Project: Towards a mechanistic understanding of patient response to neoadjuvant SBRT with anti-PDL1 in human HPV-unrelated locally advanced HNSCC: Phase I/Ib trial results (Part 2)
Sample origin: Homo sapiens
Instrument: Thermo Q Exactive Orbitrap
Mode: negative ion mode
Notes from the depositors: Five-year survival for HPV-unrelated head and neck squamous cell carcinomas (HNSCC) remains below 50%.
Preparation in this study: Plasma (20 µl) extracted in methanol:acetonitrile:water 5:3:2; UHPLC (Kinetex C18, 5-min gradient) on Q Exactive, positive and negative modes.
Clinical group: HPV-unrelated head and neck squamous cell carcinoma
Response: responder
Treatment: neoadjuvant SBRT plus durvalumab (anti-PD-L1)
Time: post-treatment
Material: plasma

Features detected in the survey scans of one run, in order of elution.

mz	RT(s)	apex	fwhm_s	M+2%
208.062	134	1.2e5	20	-
193.026	134	1.2e5	22	-
67.029	134	1.2e5	19	-
197.046	134	1.2e5	19	-
216.052	134	1.1e5	19	-
223.037	134	1.1e5	18	-
172.038	134	1.1e5	20	-
105.008	134	1.1e5	16	-
109.022	134	1.1e5	20	-
239.068	134	1.1e5	21	-
200.021	134	1.0e5	17	-
192.031	134	1.0e5	21	-
105.019	134	9.7e4	19	-
173.057	134	9.1e4	24	-
240.064	134	9.1e4	19	-
152.045	134	9.0e4	24	-
170.035	134	8.9e4	20	-
179.056	134	8.7e4	22	-
224.057	134	8.6e4	17	-
206.046	134	8.5e4	20	-
154.040	134	8.5e4	19	-
190.072	134	7.8e4	24	-
248.069	134	7.5e4	20	-
170.022	134	7.4e4	19	-
100.003	134	7.2e4	17	-
197.021	134	7.0e4	20	-
109.027	134	7.0e4	15	-
226.073	134	6.7e4	19	-
295.807	134	6.2e4	17	-
251.068	134	6.2e4	21	-
72.992	134	5.9e4	16	-
219.042	134	5.9e4	21	-
250.048	134	5.8e4	17	-
195.030	134	5.6e4	17	-
220.062	134	5.4e4	17	-
157.027	134	5.3e4	14	-
169.034	134	5.2e4	16	-
153.020	134	5.2e4	19	-
81.008	134	5.2e4	4	-
124.027	134	4.9e4	14	-
174.053	134	4.8e4	18	-
96.031	134	4.8e4	20	-
181.039	134	4.8e4	15	-
246.053	134	4.6e4	19	-
151.061	134	4.3e4	11	-
208.050	134	4.3e4	22	-
256.059	134	4.2e4	9	-
247.073	134	3.8e4	3	-
253.048	134	3.8e4	20	-
147.049	134	3.7e4	22	-
154.027	135	2.0e5	9	-
183.054	135	1.4e5	23	-
142.022	135	1.3e5	20	-
197.034	135	6.7e4	15	-
210.065	135	5.1e4	23	-
249.053	135	5.1e4	19	-
127.016	135	4.9e4	20	-
228.064	135	4.8e4	25	-
260.069	135	4.7e4	17	-
278.079	135	3.7e4	9	-
305.197	136	3.5e4	3	-
114.008	137	1.9e5	7	-
140.012	137	7.0e4	17	-
164.009	137	3.9e4	17	-
120.043	137	9.3e4	24	-
184.050	137	6.5e4	19	-
173.070	137	5.1e4	8	-
214.060	137	4.5e4	9	-
203.068	137	4.3e4	15	-
197.070	137	4.0e4	6	-
208.037	137	8.1e4	22	-
176.057	138	1.4e5	22	-
157.034	138	7.9e4	21	-
198.053	138	6.5e4	21	-
133.022	138	6.2e4	18	-
199.049	138	5.7e4	20	-
226.036	138	5.4e4	22	-
220.037	138	5.4e4	19	-
174.049	138	5.3e4	9	-
147.043	138	5.2e4	21	-
173.029	138	5.1e4	17	-
78.008	138	4.3e4	5	-
191.057	138	8.3e4	21	-
209.021	138	7.5e4	19	-
179.035	138	5.7e4	17	-
262.084	138	5.2e4	19	-
150.049	138	3.0e4	4	-
236.057	139	4.3e4	11	-
255.063	139	4.3e4	19	-
279.075	139	4.0e4	2	-
185.070	139	3.7e4	10	-
199.045	139	3.7e4	8	-
193.039	139	3.4e4	2	-
193.051	139	3.2e4	4	-
210.053	139	9.7e4	22	-
241.084	139	8.3e4	19	-
233.058	139	6.7e4	18	-
212.068	139	6.5e4	21	-
175.036	139	4.8e4	17	-
176.033	139	3.9e4	2	-
187.081	139	3.5e4	4	-
227.068	140	1.9e5	22	-
134.022	140	6.8e4	19	-
208.026	140	6.6e4	21	-
187.045	140	6.0e4	17	-
83.000	140	3.3e4	6	-
221.058	140	1.6e5	21	-
196.050	140	7.0e4	18	-
157.038	140	6.7e4	17	-
143.018	140	5.1e4	20	-
263.080	140	4.4e4	18	-
143.048	140	4.1e4	21	-
249.064	140	4.1e4	16	-
198.065	140	4.0e4	5	-
254.043	140	3.9e4	5	-
196.038	140	3.8e4	20	-
110.011	140	3.4e4	5	-
200.045	140	3.3e4	4	-
180.018	140	3.2e4	6	-
154.027	140	2.0e5	6	-
172.051	140	9.7e4	21	-
185.010	140	5.2e4	20	-
162.053	140	4.1e4	15	-
181.015	140	3.2e4	13	-
247.073	141	3.7e4	12	-
195.054	141	4.1e4	20	-
212.021	141	3.9e4	15	-
232.037	141	3.7e4	12	-
453.271	141	1.2e5	17	-
240.052	141	2.8e4	3	-
211.049	142	4.4e4	16	-
277.095	142	3.1e4	10	-
91.005	143	3.2e4	9	-
154.027	144	1.6e5	1	-
199.170	144	1.3e5	2	-
279.075	144	3.6e4	4	-
129.045	144	3.4e4	7	-
197.082	144	3.3e4	25	-
114.008	144	1.5e5	4	-
136.033	144	3.6e4	6	-
214.048	144	3.5e4	4	-
243.100	145	4.2e4	16	-
154.027	145	1.4e5	4	-
172.070	145	4.8e4	3	-
204.088	145	4.5e4	12	-
122.054	145	3.3e4	17	-
112.014	145	3.2e4	7	-
212.021	145	2.8e4	4	-
279.111	145	3.1e4	10	-
211.049	147	2.2e4	3	-
114.008	147	1.3e5	6	-
500.278	147	3.4e4	3	-
157.027	147	3.2e4	18	-
831.594	147	2.6e4	3	-
568.772	148	3.2e4	6	-
148.070	148	3.2e4	18	-
283.264	148	3.2e4	8	-
377.300	148	3.1e4	3	-
467.286	148	3.0e4	8	-
198.065	148	2.8e4	7	-
279.075	148	2.8e4	6	-
214.060	148	2.7e4	3	-
215.057	148	2.5e4	2	-
111.038	148	2.5e4	3	-
289.096	148	2.2e4	2	-
203.044	148	2.2e4	3	-
154.027	149	1.1e5	1	-
110.023	150	2.3e4	2	-
114.018	150	2.1e4	2	-
139.050	150	1.9e4	4	-
147.019	150	3.3e4	7	-
196.038	150	2.5e4	3	-
193.038	150	2.1e4	3	-
236.057	150	2.5e4	6	-
168.019	150	2.2e4	3	-
278.116	151	2.2e4	4	-
151.014	151	2.2e4	7	-
172.070	151	3.5e4	5	-
199.081	151	2.8e4	10	-
831.595	151	2.7e4	2	-
164.009	151	2.2e4	3	-
277.217	152	9.0e4	2	-
298.807	152	2.4e4	15	-
164.029	152	2.2e4	3	-
260.069	152	2.1e4	5	-
154.027	153	1.3e5	8	-
261.064	153	3.3e4	3	-
256.059	153	2.4e4	10	-
100.022	153	2.4e4	3	-
96.031	153	2.2e4	5	-
275.080	153	2.2e4	3	-
136.033	153	2.0e4	3	-
150.049	154	2.1e4	3	-
476.278	154	3.9e4	4	-
131.023	155	1.9e4	2	-
135.006	155	1.6e4	3	-
377.290	155	3.4e4	20	-
111.038	155	2.2e4	5	-
132.043	156	2.0e4	2	-
197.065	156	2.0e4	2	-
198.065	156	2.0e4	8	-
182.034	156	2.0e4	4	-
232.037	156	1.8e4	4	-
196.038	156	1.8e4	6	-
211.049	156	1.7e4	6	-
114.008	157	8.5e4	4	-
277.095	157	2.3e4	22	-
172.014	157	2.3e4	9	-
178.036	157	2.1e4	6	-
181.035	157	1.9e4	4	-
249.064	157	1.8e4	7	-
268.059	157	2.2e4	8	-
129.045	157	2.2e4	7	-
236.057	157	1.8e4	7	-
112.014	157	1.8e4	7	-
139.050	157	1.8e4	4	-
295.807	159	1.9e4	7	-
209.046	159	1.8e4	3	-
154.027	159	8.2e4	4	-
828.576	159	4.7e4	21	-
367.261	159	3.3e4	17	-
241.120	159	2.2e4	3	-
254.116	159	2.0e4	6	-
254.043	159	1.9e4	5	-
198.029	159	2.1e4	2	-
275.080	159	2.0e4	2	-
279.075	159	1.8e4	5	-
247.073	159	1.7e4	4	-
206.031	160	2.6e4	10	-
100.022	160	2.6e4	8	-
124.027	160	2.0e4	8	-
147.049	160	1.9e4	2	-
126.008	160	1.7e4	3	-
303.233	160	2.0e5	2	-
92.013	160	2.0e4	8	-
150.049	160	1.6e4	6	-
86.023	162	2.0e4	3	-
122.071	162	1.9e4	3	-
228.100	162	2.0e4	2	-
136.890	163	4.4e4	21	-
377.300	163	2.9e4	22	-
747.566	163	2.7e4	14	-
276.100	163	2.5e4	8	-
166.061	163	2.2e4	3	-
291.111	163	2.0e4	2	-
193.072	163	1.9e4	4	-
147.055	163	1.4e4	3	-
158.911	163	1.5e4	2	-
829.580	164	2.3e4	8	-
241.120	164	2.0e4	5	-
885.550	164	1.5e5	5	18
802.560	164	1.4e5	19	-
804.575	164	8.3e4	7	-
830.592	164	8.2e4	11	-
283.264	164	3.7e4	14	-
568.772	164	3.5e4	13	-
440.860	164	2.8e4	19	-
792.532	164	2.8e4	14	-
176.093	164	2.7e4	20	-
325.184	164	2.2e4	5	-
816.576	164	2.1e4	5	-
311.168	164	2.1e4	5	-
454.274	164	1.9e4	5	-
256.059	164	1.8e4	3	-
164.029	164	1.8e4	3	-
235.037	164	1.6e4	5	-
230.104	164	1.6e4	4	-
215.057	165	2.3e4	3	-
92.032	165	2.0e4	10	-
211.049	165	1.9e4	5	-
260.069	165	1.8e4	7	-
174.054	165	1.7e4	7	-
184.038	166	2.4e4	4	-
199.081	166	2.3e4	10	-
275.080	166	2.1e4	2	-
261.064	166	2.1e4	6	-
170.071	166	1.8e4	9	-
268.095	166	1.7e4	8	-
114.008	168	8.2e4	5	-
150.041	168	2.7e4	2	-
143.018	168	2.5e4	6	-
182.034	168	2.1e4	5	-
186.054	168	2.0e4	2	-
186.030	168	1.8e4	2	-
241.217	168	3.9e4	2	-
829.579	168	1.9e4	4	-
129.045	168	1.8e4	4	-
147.049	170	1.9e4	2	-
198.065	170	1.6e4	5	-
112.984	170	3.2e4	28	-
226.109	170	1.9e4	2	-
110.043	170	2.0e4	7	-
230.104	170	2.0e4	5	-
214.048	170	1.6e4	4	-
154.027	172	1.0e5	3	-
112.014	172	2.0e4	5	-
241.217	172	8.5e4	2	-
520.393	172	3.3e4	19	-
278.116	172	3.3e4	21	-
255.100	172	3.1e4	7	-
291.111	172	3.0e4	8	-
568.362	172	2.9e4	5	-
861.550	172	2.8e4	2	-
122.054	172	2.7e4	21	-
214.109	172	2.7e4	15	-
228.100	172	2.4e4	5	-
268.095	172	2.3e4	4	-
215.057	172	2.3e4	5	-
213.041	172	2.2e4	5	-
268.059	172	2.2e4	5	-
124.027	173	2.2e4	3	-
125.009	173	2.2e4	6	-
81.008	173	2.0e4	3	-
154.027	173	1.2e5	2	-
114.008	173	9.4e4	5	-
157.027	173	2.8e4	14	-
278.079	173	2.5e4	3	-
249.064	173	2.5e4	7	-
276.100	173	2.0e4	6	-
111.038	174	2.0e4	5	-
112.014	175	2.6e4	3	-
164.029	175	2.3e4	5	-
175.049	175	2.2e4	5	-
240.052	175	1.9e4	2	-
150.041	175	2.1e4	3	-
178.036	175	3.0e4	11	-
235.037	175	2.9e4	8	-
164.009	175	2.1e4	4	-
262.048	175	2.0e4	5	-
91.005	176	2.7e4	9	-
154.027	176	1.6e5	3	-
198.065	176	3.1e4	6	-
180.018	176	3.0e4	3	-
124.026	176	2.8e4	3	-
178.049	176	2.6e4	3	-
193.051	176	2.3e4	4	-
136.033	176	2.1e4	3	-
172.014	176	2.6e4	8	-
268.095	176	2.5e4	4	-
214.048	176	2.5e4	4	-
236.032	176	2.2e4	4	-
135.006	176	2.0e4	4	-
92.013	177	2.9e4	12	-
139.014	177	2.8e4	13	-
114.008	178	1.2e5	4	-
126.008	178	3.4e4	7	-
141.029	178	3.3e4	7	-
226.061	178	3.0e4	9	-
110.023	178	2.5e4	17	-
228.064	178	2.4e4	7	-
150.049	178	2.1e4	2	-
212.021	178	2.4e4	5	-
886.553	178	3.2e4	2	-
367.261	179	2.6e4	3	-
154.027	179	1.2e5	3	-
125.009	179	3.1e4	3	-
215.057	179	2.8e4	8	-
295.807	180	2.8e4	2	-
114.008	181	1.3e5	3	-
193.039	181	2.9e4	10	-
100.022	181	2.5e4	14	-
278.080	181	2.5e4	3	-
186.053	181	2.5e4	5	-
154.027	181	1.6e5	3	-
136.998	181	2.9e4	11	-
238.073	181	2.9e4	3	-
180.018	181	2.8e4	2	-
209.046	181	2.3e4	3	-
86.023	182	2.7e4	18	-
200.045	182	2.6e4	4	-
256.059	182	2.5e4	6	-
203.044	182	2.6e4	3	-
193.051	183	3.2e4	3	-
214.048	183	3.1e4	5	-
154.027	183	1.3e5	3	-
311.295	183	3.6e4	2	-
122.054	183	3.2e4	4	-
247.073	183	3.1e4	14	-
279.075	183	3.1e4	6	-
265.096	183	2.5e4	2	-
365.264	184	1.1e5	7	-
520.393	184	4.3e4	10	-
92.032	184	3.3e4	9	-
509.362	184	3.3e4	3	-
311.168	184	3.2e4	4	-
440.860	184	2.9e4	6	-
253.048	184	2.7e4	3	-
134.011	184	2.6e4	3	-
114.008	184	1.4e5	3	-
99.990	184	6.6e4	9	-
106.027	184	5.5e4	16	-
152.009	184	5.2e4	5	-
72.992	184	5.1e4	4	-
198.065	184	4.4e4	3	-
136.998	184	3.9e4	6	-
100.022	184	3.7e4	1	-
104.000	184	3.7e4	15	-
83.000	184	3.6e4	9	-
111.038	184	3.6e4	3	-
81.008	184	3.6e4	3	-
